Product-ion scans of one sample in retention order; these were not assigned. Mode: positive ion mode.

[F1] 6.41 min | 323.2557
strong (>30%): 323.254
medium (5-30%): 112.029 157.120 183.081 217.126 233.104 248.982 251.081 283.318 303.154 303.188
weak (<5%): 125.093 203.908 233.064

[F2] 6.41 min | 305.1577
strong (>30%): 305.157
medium (5-30%): 152.983 211.204 251.071 285.243
weak (<5%): 81.070 109.106 111.117 115.075 133.101 193.129 208.083 269.072 281.920

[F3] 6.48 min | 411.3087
strong (>30%): 411.304
medium (5-30%): 217.104 236.099 284.822 306.285 311.906 347.849 365.218 388.882 391.198 400.228 409.193 409.689 409.772

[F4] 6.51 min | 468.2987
strong (>30%): 468.298
medium (5-30%): 133.086 166.093 177.113 197.052 295.230 314.821 335.050 393.815 453.177 457.303 465.294 465.790 466.293

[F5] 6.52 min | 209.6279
strong (>30%): 109.099 111.116 149.010 150.024 167.026 173.133 185.031 198.121
medium (5-30%): 100.994 123.115 124.084 137.135 153.954 193.198

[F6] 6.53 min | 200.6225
strong (>30%): 149.010 161.103 167.025 189.113 198.120
medium (5-30%): 131.001 149.036 174.060 189.058

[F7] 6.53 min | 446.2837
strong (>30%): 443.781 446.287
medium (5-30%): 112.030 133.092 177.114 215.163 335.241 351.811 352.204 367.871 428.845 435.296 443.263 444.247

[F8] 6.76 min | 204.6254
strong (>30%): 131.001 149.014 167.027 184.118 193.122 202.115
medium (5-30%): 95.074 95.085 98.977 137.117 151.046 156.099 190.021 194.119

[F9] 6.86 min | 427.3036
strong (>30%): 427.303
weak (<5%): 142.939 158.119 219.959 261.107 266.887 287.850 299.271 308.904 325.344 331.190 331.887 400.493 411.320

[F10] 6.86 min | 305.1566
strong (>30%): 305.156
medium (5-30%): 267.905 287.066 303.141
weak (<5%): 85.103 134.945 230.932 280.137 288.097 303.223

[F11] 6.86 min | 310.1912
strong (>30%): 310.187
medium (5-30%): 160.057 168.058 191.072 193.060 210.884 211.957 214.928 221.070 249.059 279.076 283.259 293.094 299.089

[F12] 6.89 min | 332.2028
strong (>30%): 213.092 332.199
medium (5-30%): 145.053 153.011 167.065 191.035 212.081 231.051 259.116 263.083 279.168 283.272 307.102 321.192

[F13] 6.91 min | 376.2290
strong (>30%): 376.227
medium (5-30%): 89.059 97.098 174.073 219.058 248.110 257.124 265.847 283.266 298.922 302.873 308.676 337.111 360.058

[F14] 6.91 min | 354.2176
strong (>30%): 354.215
medium (5-30%): 117.075 182.070 204.081 207.052 214.094 219.056 249.064 263.236 283.264 293.088 311.835 337.273
weak (<5%): 165.158

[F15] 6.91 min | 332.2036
strong (>30%): 332.203
medium (5-30%): 145.018 182.075 188.905 207.053 213.087 225.227 227.104 249.061 283.261 284.271 287.871 293.205 303.189

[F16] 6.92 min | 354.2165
strong (>30%): 354.218
medium (5-30%): 173.067 196.084 204.086 226.095 235.101 246.238 279.178 283.267 293.091 301.184 307.102 332.205 335.699

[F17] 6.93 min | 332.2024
strong (>30%): 213.089 332.204
medium (5-30%): 109.104 182.066 215.087 227.104 233.070 237.099 251.082 283.271 293.093 310.194 313.682 321.059

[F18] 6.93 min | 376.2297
strong (>30%): 376.228
medium (5-30%): 153.051 160.055 174.074 175.025 195.118 233.099 246.070 248.110 249.063 257.113 283.265 323.200 326.179

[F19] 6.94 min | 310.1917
strong (>30%): 310.193
medium (5-30%): 183.081 191.073 221.066 232.932 233.904 237.068 245.869 249.065 269.906 272.888 275.072 283.265 301.912

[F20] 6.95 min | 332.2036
strong (>30%): 283.263 332.203
medium (5-30%): 157.099 160.059 163.027 175.028 213.092 267.168 284.266 293.082 303.182 308.201 313.298 330.259

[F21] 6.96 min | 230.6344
strong (>30%): 127.111 219.094
medium (5-30%): 103.078 109.100 117.085 128.114 149.012 172.025 173.033 183.065 201.079 210.124 219.124 226.058

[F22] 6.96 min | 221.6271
strong (>30%): 93.023 127.113 210.114 219.092 219.123
medium (5-30%): 90.977 109.104 112.991 127.137 167.015 172.043 190.035 202.085 211.200

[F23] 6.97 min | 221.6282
strong (>30%): 127.114 167.023 183.070 183.929 210.121
medium (5-30%): 130.995 149.013 176.151 184.943 190.034 219.087
weak (<5%): 90.973

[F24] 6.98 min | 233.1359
strong (>30%): 127.111
medium (5-30%): 84.955 112.996 128.111 183.065 201.063 202.076 212.139 218.135 219.089 219.120 220.094 223.043 224.801

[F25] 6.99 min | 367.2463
strong (>30%): 367.245
medium (5-30%): 365.266
weak (<5%): 163.017 187.028 201.149 202.149 227.110 251.080 266.956 275.112 317.673 329.132 333.200 339.167

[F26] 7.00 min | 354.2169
strong (>30%): 354.217
medium (5-30%): 96.090 154.059 160.057 167.066 182.070 204.095 218.864 226.099 235.101 263.077 283.260 293.089 337.123

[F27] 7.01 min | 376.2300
strong (>30%): 376.232
medium (5-30%): 89.062 135.117 171.042 176.030 182.074 204.083 226.097 248.107 255.233 257.118 263.077 283.268 301.188

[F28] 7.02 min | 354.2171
strong (>30%): 354.216
medium (5-30%): 160.058 182.070 225.214 226.096 235.100 263.074 283.261 308.905
weak (<5%): 93.070 145.050 223.052 284.274 320.100

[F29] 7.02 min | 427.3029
strong (>30%): 427.301
medium (5-30%): 294.105 347.309
weak (<5%): 151.096 275.850 301.903 316.298 326.265 337.108 359.861 375.887 408.062 424.931 425.391

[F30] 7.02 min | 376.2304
strong (>30%): 376.232
medium (5-30%): 151.047 182.072 204.087 249.126 263.082 283.262 284.261 323.706 357.886
weak (<5%): 203.988 219.058 256.107 257.107

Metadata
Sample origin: Homo sapiens
Mass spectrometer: maXis
Extract: ethanol-water 1:1
Clinical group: healthy
Method: C18 reverse phase, ESI positive, maXis
Material: facial skin swab
Study: Shiseido skin samples
